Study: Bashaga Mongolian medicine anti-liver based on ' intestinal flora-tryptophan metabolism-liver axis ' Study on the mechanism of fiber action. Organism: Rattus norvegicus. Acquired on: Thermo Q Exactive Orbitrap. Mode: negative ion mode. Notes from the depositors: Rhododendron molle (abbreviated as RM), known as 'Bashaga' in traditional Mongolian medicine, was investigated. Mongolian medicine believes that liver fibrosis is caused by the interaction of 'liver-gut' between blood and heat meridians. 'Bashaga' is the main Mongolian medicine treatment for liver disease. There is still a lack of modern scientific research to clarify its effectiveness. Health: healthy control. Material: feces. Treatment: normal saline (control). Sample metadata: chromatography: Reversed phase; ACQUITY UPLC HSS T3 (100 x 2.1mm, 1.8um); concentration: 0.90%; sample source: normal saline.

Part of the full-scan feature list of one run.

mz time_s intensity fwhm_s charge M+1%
263.1288 284 7.6e4 13 - -
249.8487 284 7.3e4 33 - -
259.8162 284 5.7e4 37 - -
527.3591 284 5.5e4 9 - -
210.9493 284 4.7e4 17 - -
495.3691 284 4.0e4 33 - -
180.8303 284 3.8e4 13 - -
215.8681 284 3.7e4 20 - -
262.8583 284 3.6e4 30 - -
413.2545 284 3.2e4 17 - -
123.0075 284 3.2e4 13 - -
197.8024 284 2.0e4 24 - -
720.3573 286 4.7e5 9 1 37
291.1238 286 3.7e5 11 - -
306.8156 286 1.7e5 46 - -
471.2757 286 1.3e5 11 - -
611.3446 286 9.9e4 24 1 39
178.8331 286 9.8e4 71 - -
385.2382 286 9.7e4 9 - -
205.8391 286 8.9e4 35 - -
289.7437 286 3.8e4 20 - -
569.2783 286 3.8e4 28 - -
571.3298 286 3.6e4 28 - -
449.1852 288 2.7e5 9 - -
327.1814 288 2.6e5 11 - -
240.9018 288 2.0e5 54 - -
225.0554 288 1.9e5 11 - -
396.2157 288 1.7e5 9 - -
565.2837 288 1.5e5 11 - -
579.2633 288 1.5e5 9 - -
498.2502 288 1.4e5 13 - -
255.8220 288 1.3e5 48 - -
569.3145 288 1.3e5 17 - -
485.3271 288 9.9e4 7 - -
467.2496 288 8.0e4 13 - -
543.2634 288 7.8e4 17 - -
196.8107 288 5.8e4 22 - -
529.3201 288 5.7e4 11 - -
385.2052 288 4.4e4 20 - -
192.9281 288 4.3e4 35 - -
245.9035 288 3.5e4 37 - -
555.2626 288 3.3e4 20 - -
267.1275 291 3.4e5 9 - -
526.3211 291 2.5e5 9 - -
381.9599 291 2.3e5 9 - -
383.9569 291 1.8e5 7 - -
553.3200 291 1.5e5 13 - -
395.1533 291 1.3e5 7 - -
247.8922 291 1.1e5 44 - -
213.8826 291 1.0e5 80 - -
265.1443 291 8.0e4 17 - -
481.2804 291 5.1e4 17 - -
337.2387 291 4.3e4 17 - -
429.2498 291 4.1e4 9 - -
303.1637 291 3.3e4 11 - -
249.8918 291 3.2e4 13 - -
134.8935 291 3.2e4 24 - -
467.3134 293 2.7e5 6 - -
193.9100 293 2.5e5 44 - -
483.2058 293 2.4e5 9 - -
387.2541 293 2.3e5 13 - -
167.1432 293 2.1e5 7 - -
433.2592 293 1.6e5 11 - -
469.2264 293 1.5e5 13 - -
357.2648 293 1.4e5 15 - -
524.3067 293 8.8e4 17 - -
619.2574 293 8.3e4 9 - -
498.3520 293 6.8e4 17 - -
252.9162 293 4.4e4 30 - -
541.3743 293 4.2e4 35 - -
258.9158 293 3.7e4 33 - -
144.0444 293 3.7e4 15 - -
149.9121 295 4.4e5 46 - -
239.9033 295 4.4e5 44 - -
103.9189 295 4.0e5 44 - -
591.3184 295 2.8e5 11 1 38
357.1742 295 2.4e5 11 - -
774.4443 295 2.0e5 11 1 44
435.2752 295 1.5e5 13 - -
541.3158 295 1.2e5 11 - -
177.0913 295 9.9e4 15 - -
479.3383 295 9.9e4 33 - -
510.3151 295 5.9e4 15 - -
244.8966 295 5.6e4 37 - -
251.8458 295 5.4e4 33 - -
127.0137 295 4.2e4 44 - -
405.2052 295 4.1e4 9 - -
214.8904 295 3.9e4 33 - -
232.8584 295 3.7e4 41 - -
182.8959 295 3.6e4 33 - -
475.3067 297 3.7e5 22 1 29
389.2699 297 3.0e5 11 1 24
285.1260 297 1.8e5 11 - -
495.2958 297 1.7e5 11 - -
383.2227 297 9.8e4 13 - -
292.6223 297 9.1e4 13 - -
656.3296 297 8.4e4 15 - -
483.3329 297 6.3e4 22 - -
443.2802 297 6.2e4 28 - -
521.2577 297 5.7e4 11 - -
241.9115 297 4.9e4 26 - -
303.1089 297 4.6e4 37 - -
337.8766 297 4.0e4 35 - -
217.8772 297 3.8e4 44 - -
241.9096 297 3.7e4 31 - -
134.0461 297 3.5e4 24 - -
537.2520 297 3.2e4 13 - -
211.9461 297 3.1e4 26 - -
147.9386 297 2.1e4 26 - -
498.2896 299 5.0e5 11 1 30
501.3222 299 4.4e5 11 1 32
651.4110 299 3.8e5 11 1 38
359.2440 299 3.3e5 9 - -
515.3019 299 2.3e5 9 - -
251.0923 299 2.3e5 9 - -
279.7966 299 2.1e5 65 - -
243.1599 299 1.6e5 15 - -
179.1070 299 1.6e5 9 - -
423.2060 299 1.5e5 20 - -
501.2862 299 1.1e5 11 - -
385.2595 299 5.7e4 22 - -
211.9207 299 5.5e4 39 - -
585.3093 299 4.0e4 20 - -
255.1600 302 4.4e5 15 1 15
399.1845 302 1.8e5 13 - -
464.3097 302 8.1e4 20 - -
373.1688 302 7.6e4 17 - -
197.9096 302 5.7e4 24 - -
401.2333 302 4.7e4 11 - -
237.0614 302 4.1e4 20 - -
216.8836 302 3.3e4 33 - -
313.2022 302 2.7e4 20 - -
503.2322 304 2.8e5 9 - -
383.2439 304 6.2e4 46 - -
331.1916 304 5.9e4 20 - -
589.3033 304 5.7e4 17 - -
405.1942 304 4.6e4 13 - -
715.3387 304 3.5e4 20 - -
343.2490 306 2.1e5 13 - -
224.8030 306 2.0e5 87 - -
225.9262 306 1.9e5 74 - -
377.2332 306 1.4e5 33 - -
498.3224 306 1.4e5 9 1 48
369.1378 306 9.8e4 9 - -
383.2077 306 5.9e4 13 - -
507.2048 306 5.7e4 9 - -
409.2866 306 5.3e4 11 - -
259.1912 306 5.2e4 9 - -
293.6300 306 5.0e4 11 - -
433.2235 306 2.7e4 15 - -
451.2703 308 4.5e5 11 1 28
553.2842 308 3.7e5 11 1 40
545.2790 308 1.2e5 13 - -
347.2229 308 9.2e4 13 - -
184.9015 308 6.7e4 139 - -
281.7937 308 6.1e4 63 - -
237.1857 308 4.7e4 11 - -
144.8646 308 4.7e4 17 - -
458.2992 308 4.0e4 11 - -
526.3026 308 3.5e4 11 - -
431.2797 308 3.3e4 24 - -
399.2387 308 3.2e4 11 - -
326.2056 308 3.1e4 28 - -
391.1552 310 4.2e5 6 - -
249.1130 310 3.3e5 6 - -
485.2908 310 2.0e5 15 1 30
498.2822 310 2.0e5 9 - -
495.2957 310 1.6e5 11 - -
307.8560 310 1.5e5 37 - -
311.1863 310 1.4e5 13 - -
719.4136 310 1.3e5 22 1 53
717.1261 310 6.0e4 22 - -
399.2752 310 5.4e4 15 - -
243.1963 310 4.6e4 56 - -
481.2936 310 4.5e4 13 - -
474.2948 310 4.2e4 9 - -
209.0661 310 3.0e4 15 - -
335.2229 312 1.1e5 13 - -
567.2991 312 9.8e4 15 - -
475.3429 312 9.4e4 15 - -
523.2736 312 6.2e4 22 - -
311.1688 312 4.4e4 9 - -
469.2958 312 3.6e4 13 - -
522.3147 312 3.1e4 17 - -
469.2807 312 2.4e4 20 - -
495.3328 315 4.2e5 15 1 26
421.1899 315 2.8e5 9 - -
551.2685 315 2.2e5 11 - -
325.2021 315 2.1e5 26 - -
535.3638 315 1.5e5 13 1 41
225.0554 315 1.3e5 9 - -
335.1861 315 1.2e5 15 - -
659.3185 315 1.2e5 11 - -
208.9358 315 1.2e5 65 - -
555.3536 315 1.1e5 24 1 54
488.3097 315 1.1e5 6 - -
499.3067 315 1.0e5 13 - -
700.1350 315 9.4e4 15 - -
392.2290 315 9.2e4 11 - -
459.3117 315 8.9e4 17 - -
252.7776 315 8.4e4 30 - -
397.2216 315 8.3e4 11 - -
355.2491 315 7.7e4 28 - -
507.3686 315 6.4e4 22 - -
329.0282 315 3.1e4 20 - -
126.9038 317 4.8e5 13 - -
544.1770 317 4.8e5 15 - -
410.2313 317 4.7e5 17 1 27
191.8544 317 4.3e5 28 - -
135.9699 317 4.2e5 9 - -
571.1955 317 3.9e5 9 - -
461.2914 317 3.9e5 13 1 29
381.1720 317 3.6e5 6 - -
265.1445 317 3.4e5 9 - -
552.1271 317 3.0e5 9 - -
605.2032 317 3.0e5 11 1 24
145.8611 317 3.0e5 26 - -
191.9455 317 2.7e5 124 - -
521.2430 317 2.6e5 13 - -
535.2203 317 2.6e5 9 1 40
159.8776 317 2.4e5 50 - -
554.1238 317 2.3e5 9 1 50
139.8717 317 2.3e5 19 - -
951.4896 317 2.2e5 13 - -
578.2197 317 1.9e5 13 1 47
423.1850 317 1.9e5 9 - -
185.8649 317 1.8e5 126 - -
311.1500 317 1.6e5 13 - -
161.8747 317 1.4e5 35 - -
582.2137 317 1.3e5 13 1 22
683.1449 317 1.2e5 17 - -
128.8769 317 1.2e5 11 - -
126.8797 317 1.2e5 11 - -
551.3042 317 1.1e5 24 - -
401.2003 317 1.1e5 11 - -
622.1929 317 1.1e5 13 - -
457.2809 317 1.0e5 20 - -
573.1962 317 1.0e5 9 - -
170.8700 317 1.0e5 9 - -
513.2889 317 1.0e5 15 - -
505.2655 317 9.7e4 11 - -
552.2036 317 9.7e4 11 - -
541.2831 317 9.5e4 11 - -
356.0471 317 9.4e4 17 - -
541.2118 317 8.0e4 6 - -
155.8960 317 7.9e4 22 - -
177.8440 317 7.0e4 26 - -
555.2985 317 6.8e4 11 - -
531.3536 317 6.8e4 20 - -
179.8410 317 6.8e4 50 - -
170.8323 317 6.5e4 17 - -
439.2707 317 4.8e4 17 - -
159.8858 317 3.7e4 30 - -
166.8322 317 3.6e4 11 - -
602.1801 317 3.6e4 15 - -
390.8705 317 2.2e4 17 - -
497.3488 319 3.8e5 13 1 25
313.2385 319 3.7e5 15 1 28
317.1757 319 3.5e5 7 - -
393.1951 319 2.1e5 13 - -
279.1578 319 1.7e5 7 - -
535.2734 319 1.6e5 11 - -
727.2386 319 1.4e5 7 - -
181.1589 319 1.3e5 11 - -
158.8458 319 1.1e5 11 - -
177.0913 319 9.1e4 9 - -
517.3169 319 7.9e4 28 - -
328.0523 319 5.4e4 28 - -
557.3139 319 3.2e4 13 - -
511.3082 319 2.9e4 13 - -
549.1035 321 3.9e5 7 1 29
491.3016 321 2.5e5 13 - -
459.1791 321 2.3e5 9 - -
897.4845 321 1.9e5 11 - -
503.3385 321 1.7e5 13 1 51
269.1759 321 1.7e5 13 - -
449.2912 321 1.5e5 11 - -
450.3303 321 9.2e4 20 - -
471.2761 321 8.6e4 24 - -
403.2853 321 8.3e4 13 - -
622.2667 321 5.8e4 9 - -
639.1836 321 5.1e4 11 - -
268.7791 321 4.7e4 33 - -
248.9215 321 4.5e4 39 - -
486.3181 323 2.7e5 9 - -
526.3209 323 9.1e4 24 - -
534.3076 323 8.7e4 7 - -
721.4290 325 4.0e5 17 1 47
680.3279 325 3.5e5 9 - -
695.2743 325 3.3e5 9 - -
649.2691 325 2.8e5 7 1 39
497.2940 325 2.2e5 11 - -
712.2645 325 1.9e5 9 - -
487.1741 325 1.1e5 9 - -
201.1489 325 1.0e5 7 - -
399.1841 325 9.7e4 11 - -
533.3480 325 7.4e4 11 - -
557.3694 325 6.7e4 26 - -
407.2108 328 4.2e5 11 1 21
549.2528 328 1.7e5 13 - -
120.8976 328 1.6e5 165 - -
371.1069 328 1.4e5 9 - -
591.3186 328 1.3e5 19 - -
403.2491 328 1.2e5 9 - -
655.4417 328 6.5e4 48 - -
494.3207 328 5.3e4 22 - -
309.2071 330 2.6e5 15 1 20
315.2177 330 1.2e5 9 - -
197.9096 330 7.5e4 113 - -
407.2803 332 3.8e5 11 1 33
519.2788 332 1.8e5 9 - -
489.3586 332 1.7e5 11 1 22
451.2158 332 1.3e5 11 - -
494.3570 332 4.1e4 35 - -
585.4006 332 3.8e4 24 - -
419.2798 332 3.0e4 13 - -
205.9150 332 1.7e4 15 - -
221.1541 334 4.2e5 7 - -
307.1915 334 4.1e5 9 - -
891.4735 334 3.1e5 9 1 53
279.1600 334 2.1e5 13 - -
463.3431 334 1.8e5 17 1 28
365.2333 334 1.6e5 11 - -
361.1635 334 1.6e5 7 - -
457.2955 334 1.5e5 11 - -
474.2471 334 1.4e5 11 - -
393.1007 334 1.1e5 9 - -
553.3197 334 9.5e4 11 - -
475.3436 334 8.4e4 15 - -
401.2811 334 8.3e4 7 - -
529.2423 334 7.4e4 13 - -
519.2272 334 6.4e4 13 - -
363.2178 334 6.4e4 35 - -
525.1718 334 5.9e4 9 - -
409.2594 334 5.6e4 41 - -
299.1862 334 5.4e4 9 - -
419.2918 334 5.1e4 15 - -
488.3098 334 4.0e4 13 - -
327.2177 336 2.9e5 22 1 18
225.9262 336 1.8e5 89 - -
487.3430 336 1.7e5 9 - -
552.1891 336 1.6e5 15 - -
405.2645 336 1.5e5 11 - -
569.1796 336 1.3e5 13 - -
550.1111 336 1.2e5 9 1 19
578.1818 336 1.1e5 13 - -
603.1875 336 1.1e5 9 - -
379.2141 336 6.9e4 11 - -
671.3485 336 6.2e4 9 - -
620.1765 336 5.1e4 9 - -
537.2535 336 3.6e4 11 - -
357.2282 336 3.4e4 11 - -
305.8605 336 1.8e4 19 - -
513.3437 338 1.2e5 11 - -
386.2911 338 1.1e5 17 - -
456.2424 338 1.0e5 9 - -
535.3276 338 5.4e4 24 - -
446.2989 338 3.6e4 17 - -
653.4258 338 3.5e4 11 - -
407.2439 338 3.5e4 13 - -
472.8330 338 2.8e4 11 - -
387.2543 341 2.0e5 13 - -
405.1950 341 1.4e5 13 - -
361.2049 341 8.2e4 22 - -
529.2837 341 7.4e4 11 - -
287.1687 341 4.3e4 11 - -
463.2704 341 3.8e4 13 - -
499.3269 341 3.4e4 48 - -
524.3310 341 3.3e4 28 - -
207.1020 341 3.0e4 26 - -
209.0661 341 2.6e4 15 - -
143.9378 341 1.7e4 13 - -
485.3275 343 3.7e5 9 1 27
371.1534 343 3.3e5 9 - -
482.2874 343 2.8e5 11 1 32
209.1178 343 4.7e4 7 - -
319.1913 343 4.7e4 13 - -
657.4578 343 4.3e4 35 - -
263.8664 343 4.2e4 39 - -
409.1724 343 3.5e4 11 - -
246.8948 343 3.5e4 19 - -
425.2008 343 3.1e4 22 - -
128.8769 343 2.8e4 17 - -
172.8668 343 2.7e4 15 - -
748.3887 345 4.7e5 9 - -
495.2789 345 3.0e5 11 1 32
293.2124 345 2.0e5 13 - -
339.1998 345 1.6e5 95 - -
325.1657 345 6.8e4 15 - -
583.2565 345 6.4e4 6 - -
207.1384 345 6.0e4 13 - -
231.9433 345 4.4e4 11 - -
134.0460 345 3.4e4 50 - -
698.9093 345 3.4e4 24 - -
326.9033 345 3.0e4 26 - -
122.0235 345 2.9e4 24 - -
102.9475 347 3.1e5 91 - -
539.3047 347 1.8e5 15 - -
211.1334 347 9.8e4 26 - -
387.1847 347 4.6e4 28 - -
